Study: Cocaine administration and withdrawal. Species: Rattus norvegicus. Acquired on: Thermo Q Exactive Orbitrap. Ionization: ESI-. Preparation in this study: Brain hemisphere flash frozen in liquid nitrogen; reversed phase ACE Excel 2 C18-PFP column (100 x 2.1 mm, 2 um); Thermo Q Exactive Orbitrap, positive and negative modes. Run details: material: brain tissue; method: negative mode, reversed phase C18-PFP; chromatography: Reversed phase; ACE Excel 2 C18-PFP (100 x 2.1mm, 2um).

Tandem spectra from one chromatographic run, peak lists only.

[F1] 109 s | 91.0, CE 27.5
strong (>30%): 91.1
medium (5-30%): 59.1 71.0
weak (<5%): 89.0

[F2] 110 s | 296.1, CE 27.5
strong (>30%): 150.0
medium (5-30%): 133.0 150.9 164.0 206.0
weak (<5%): 264.0

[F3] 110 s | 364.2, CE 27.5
strong (>30%): 277.1
medium (5-30%): 278.2

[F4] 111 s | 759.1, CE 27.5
strong (>30%): 728.2 741.1 750.0
medium (5-30%): 719.1 728.9 742.0

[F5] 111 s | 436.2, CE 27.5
strong (>30%): 346.2
medium (5-30%): 274.1 316.1 347.2 376.3 392.2 400.2 418.3
weak (<5%): 375.6

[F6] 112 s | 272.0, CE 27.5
strong (>30%): 192.0
medium (5-30%): 193.1

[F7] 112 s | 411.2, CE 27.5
strong (>30%): 127.9 134.1
medium (5-30%): 282.1
weak (<5%): 281.5

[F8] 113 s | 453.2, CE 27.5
strong (>30%): 231.1
medium (5-30%): 221.1 337.2 435.1
weak (<5%): 213.1 343.1

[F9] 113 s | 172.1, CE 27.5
strong (>30%): 154.0
medium (5-30%): 172.1

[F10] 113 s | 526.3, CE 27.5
strong (>30%): 439.2
medium (5-30%): 308.1 379.2 440.3

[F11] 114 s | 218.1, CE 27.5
strong (>30%): 174.1
weak (<5%): 175.0

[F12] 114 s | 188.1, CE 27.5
strong (>30%): 144.0
medium (5-30%): 100.0 116.1 126.1 143.0 170.1 188.2
weak (<5%): 73.9

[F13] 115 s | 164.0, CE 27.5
strong (>30%): 147.0 164.0

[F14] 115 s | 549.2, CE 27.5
strong (>30%): 190.0 352.0 354.1 358.1 387.0
medium (5-30%): 192.0 196.0 238.1 309.0 310.0 343.2 353.3

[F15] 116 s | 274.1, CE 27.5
strong (>30%): 194.1
medium (5-30%): 192.0

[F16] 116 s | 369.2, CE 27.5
strong (>30%): 333.2 351.1
medium (5-30%): 190.1 207.0 261.1 279.2 321.2 352.0 369.1
weak (<5%): 243.2

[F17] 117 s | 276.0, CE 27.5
strong (>30%): 194.1 195.0
medium (5-30%): 192.0 193.1 196.1

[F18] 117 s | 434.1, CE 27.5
strong (>30%): 192.0 241.0 354.1
medium (5-30%): 242.1 355.2

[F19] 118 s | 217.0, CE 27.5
strong (>30%): 137.0
medium (5-30%): 79.9 80.9 138.0 217.0

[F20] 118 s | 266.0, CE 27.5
strong (>30%): 134.0

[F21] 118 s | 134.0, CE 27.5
strong (>30%): 134.0
weak (<5%): 115.1

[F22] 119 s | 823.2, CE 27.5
strong (>30%): 792.1 805.0 805.6
medium (5-30%): 783.2 799.1 800.9 814.1
weak (<5%): 554.4 793.0

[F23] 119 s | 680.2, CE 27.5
strong (>30%): 485.2
medium (5-30%): 194.0 221.1 341.0 383.1 407.3 484.6 486.1 663.1 671.9
weak (<5%): 570.3

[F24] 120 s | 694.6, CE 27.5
strong (>30%): 583.2 663.6 676.7 685.4
medium (5-30%): 561.1 584.0 664.5 670.6 671.4 686.1
weak (<5%): 677.5

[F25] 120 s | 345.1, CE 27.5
strong (>30%): 265.1
medium (5-30%): 263.1 266.0

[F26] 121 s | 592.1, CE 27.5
strong (>30%): 237.0 533.3 573.3
medium (5-30%): 193.2 239.1 354.1 532.7 574.2
weak (<5%): 176.0 401.0

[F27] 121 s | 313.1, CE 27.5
strong (>30%): 233.1
medium (5-30%): 234.1

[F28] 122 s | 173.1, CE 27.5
strong (>30%): 92.9 172.9
medium (5-30%): 79.9 145.9 154.1
weak (<5%): 94.0 108.9 129.1 131.0 155.1

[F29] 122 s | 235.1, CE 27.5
strong (>30%): 160.0 191.0
medium (5-30%): 74.0

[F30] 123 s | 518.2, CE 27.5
strong (>30%): 194.0

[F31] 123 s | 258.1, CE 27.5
strong (>30%): 178.1
medium (5-30%): 80.9 179.0

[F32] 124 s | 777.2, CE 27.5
strong (>30%): 258.1
medium (5-30%): 518.2

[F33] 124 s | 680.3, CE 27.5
strong (>30%): 407.1 485.2
medium (5-30%): 194.1 221.1 338.3 383.1 408.2 425.1 486.1
weak (<5%): 323.0 340.9 409.1

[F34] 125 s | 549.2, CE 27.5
strong (>30%): 352.1 354.2 358.1 387.0
medium (5-30%): 190.1 192.0 196.0 238.1 284.1 310.2 326.1 327.1 343.2 353.3 359.2 490.1
weak (<5%): 328.2 340.1 388.2 429.0

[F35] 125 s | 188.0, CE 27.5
strong (>30%): 144.0

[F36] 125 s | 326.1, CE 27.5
strong (>30%): 236.0 278.1
medium (5-30%): 164.0 266.1
weak (<5%): 308.1

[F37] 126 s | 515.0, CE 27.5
strong (>30%): 188.0 326.0
medium (5-30%): 164.1 236.0
weak (<5%): 278.1

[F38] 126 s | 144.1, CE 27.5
strong (>30%): 143.9

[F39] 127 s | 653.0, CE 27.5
strong (>30%): 326.0
medium (5-30%): 236.1 278.0

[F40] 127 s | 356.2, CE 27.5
strong (>30%): 194.2

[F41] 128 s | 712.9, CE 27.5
strong (>30%): 356.2

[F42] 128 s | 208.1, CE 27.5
strong (>30%): 164.0
medium (5-30%): 120.0 121.0 146.0 189.9
weak (<5%): 119.0

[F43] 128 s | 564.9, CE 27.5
strong (>30%): 356.1
medium (5-30%): 194.0

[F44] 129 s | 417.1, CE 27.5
strong (>30%): 208.1
medium (5-30%): 207.2

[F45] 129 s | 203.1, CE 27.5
strong (>30%): 159.0
medium (5-30%): 116.0 142.1 186.0

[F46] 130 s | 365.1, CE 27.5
strong (>30%): 275.0
medium (5-30%): 203.2 305.1 317.1
weak (<5%): 347.1

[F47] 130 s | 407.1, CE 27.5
strong (>30%): 203.2

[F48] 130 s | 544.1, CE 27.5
strong (>30%): 203.1

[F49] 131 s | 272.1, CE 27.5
strong (>30%): 192.0
medium (5-30%): 190.0 193.0 254.2

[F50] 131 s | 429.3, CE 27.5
strong (>30%): 225.0
medium (5-30%): 203.1 226.0 265.2 266.1 298.2
weak (<5%): 339.1

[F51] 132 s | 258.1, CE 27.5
strong (>30%): 178.0
medium (5-30%): 179.1
weak (<5%): 194.0

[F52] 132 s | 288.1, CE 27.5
strong (>30%): 208.0
medium (5-30%): 206.1 209.1

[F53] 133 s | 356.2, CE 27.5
strong (>30%): 194.1

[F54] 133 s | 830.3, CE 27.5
strong (>30%): 812.2
medium (5-30%): 790.2 799.0 799.6 813.0 820.9
weak (<5%): 808.2

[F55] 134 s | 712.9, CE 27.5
strong (>30%): 356.0

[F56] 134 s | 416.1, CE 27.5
strong (>30%): 399.0

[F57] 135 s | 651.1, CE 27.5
strong (>30%): 590.1 642.0
medium (5-30%): 568.1 591.0 620.1 632.8 633.5

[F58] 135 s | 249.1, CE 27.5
strong (>30%): 131.0
medium (5-30%): 174.0

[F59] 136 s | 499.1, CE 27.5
strong (>30%): 249.1

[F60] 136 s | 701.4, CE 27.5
strong (>30%): 590.1 670.6 683.5 692.5
medium (5-30%): 568.0 581.1 591.0 671.4 677.6
weak (<5%): 661.5

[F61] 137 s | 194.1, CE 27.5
strong (>30%): 123.0 194.1
medium (5-30%): 122.1 134.9

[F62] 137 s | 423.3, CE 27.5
strong (>30%): 217.1 379.1
medium (5-30%): 218.0 261.0 380.2

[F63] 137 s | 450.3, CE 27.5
strong (>30%): 360.2
medium (5-30%): 288.1 361.2 390.2 432.2
weak (<5%): 330.2 414.3
